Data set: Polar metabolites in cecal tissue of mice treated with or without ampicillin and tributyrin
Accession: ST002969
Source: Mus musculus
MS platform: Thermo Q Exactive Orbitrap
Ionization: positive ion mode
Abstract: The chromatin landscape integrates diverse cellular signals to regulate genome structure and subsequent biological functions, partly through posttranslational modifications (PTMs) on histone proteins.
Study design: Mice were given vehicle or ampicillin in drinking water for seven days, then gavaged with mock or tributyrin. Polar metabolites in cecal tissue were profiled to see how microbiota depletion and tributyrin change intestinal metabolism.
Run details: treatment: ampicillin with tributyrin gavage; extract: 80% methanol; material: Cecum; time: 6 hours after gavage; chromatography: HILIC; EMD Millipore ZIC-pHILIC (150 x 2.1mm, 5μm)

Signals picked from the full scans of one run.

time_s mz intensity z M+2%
291 462.297 9.1e5 1 -
291 481.400 6.6e5 - -
291 865.408 6.3e5 - -
291 510.393 5.7e5 1 -
291 508.340 5.4e5 1 -
291 444.369 5.3e5 1 -
291 440.336 4.9e5 1 -
291 442.352 4.5e5 1 -
291 484.281 3.5e5 - -
291 452.313 2.9e5 - -
291 490.286 2.4e5 - -
291 560.335 1.8e5 - -
291 504.344 1.7e5 - -
291 536.303 1.6e5 - -
291 574.278 1.4e5 - -
291 609.362 1.3e5 - -
292 147.076 5.6e5 - -
292 258.243 3.6e5 - -
292 316.248 2.5e5 - -
292 230.175 2.1e5 - -
292 318.300 1.7e5 1 -
292 416.337 1.5e5 1 -
292 212.164 1.4e5 - -
292 206.085 1.4e5 - -
292 342.264 1.4e5 - -
292 267.134 1.4e5 - -
292 350.163 1.1e5 - -
292 287.055 9.2e4 - -
292 209.081 8.8e4 - -
292 302.196 8.5e4 - -
292 471.281 7.8e5 - -
292 536.336 5.9e5 - -
292 638.402 5.7e5 - -
292 694.465 4.4e5 1 -
292 550.278 4.0e5 - -
292 514.283 3.9e5 - -
292 518.305 3.3e5 - -
292 476.276 3.2e5 - -
292 506.325 3.2e5 - -
292 753.448 2.9e5 - -
292 680.449 2.3e5 - -
292 538.350 2.2e5 - -
292 605.550 1.7e5 - -
292 499.322 1.2e5 - -
294 330.264 4.3e5 1 -
294 314.232 1.6e5 - -
294 271.060 1.3e5 - -
294 119.089 1.3e5 - -
294 332.331 1.1e5 1 -
294 324.137 9.3e4 - -
294 814.556 4.1e5 1 -
294 652.417 3.6e5 - -
294 552.330 3.3e5 - -
294 610.371 3.1e5 1 -
294 762.528 2.9e5 1 -
294 469.349 2.4e5 - -
294 786.529 2.1e5 1 -
294 603.534 2.0e5 - -
294 790.619 1.9e5 - -
294 810.526 1.6e5 - -
294 440.249 1.6e5 - -
294 483.277 1.6e5 - -
294 719.571 1.2e5 - -
294 461.289 1.0e5 - -
294 666.398 9.9e4 - -
296 204.069 4.5e5 1 -
296 170.092 4.0e5 1 -
296 196.076 4.0e5 - -
296 186.058 3.5e5 - -
296 216.159 3.0e5 1 -
296 246.134 2.0e5 - -
296 176.128 2.0e5 - -
296 304.300 1.7e5 - -
296 208.076 9.3e4 - -
296 190.065 8.9e4 - -
296 199.108 8.3e4 - -
296 388.305 8.0e4 - -
296 840.574 3.1e5 1 -
296 477.139 3.0e5 - -
296 746.604 2.7e5 - -
296 839.561 2.3e5 - -
296 745.592 2.0e5 - -
296 726.541 1.4e5 - -
296 814.686 1.1e5 - -
296 729.590 1.0e5 - -
296 651.534 9.5e4 - -
297 228.269 5.3e5 1 -
297 125.071 4.6e5 1 -
297 198.149 2.9e5 1 -
297 204.123 2.3e5 1 -
297 187.096 1.7e5 - -
297 186.076 1.6e5 - -
297 326.125 1.2e5 - -
297 284.295 1.2e5 - -
297 188.092 1.1e5 - -
298 772.584 2.5e5 - -
298 732.606 1.6e5 - -
298 811.665 1.4e5 1 -
298 577.519 1.3e5 - -
298 608.465 1.2e5 - -
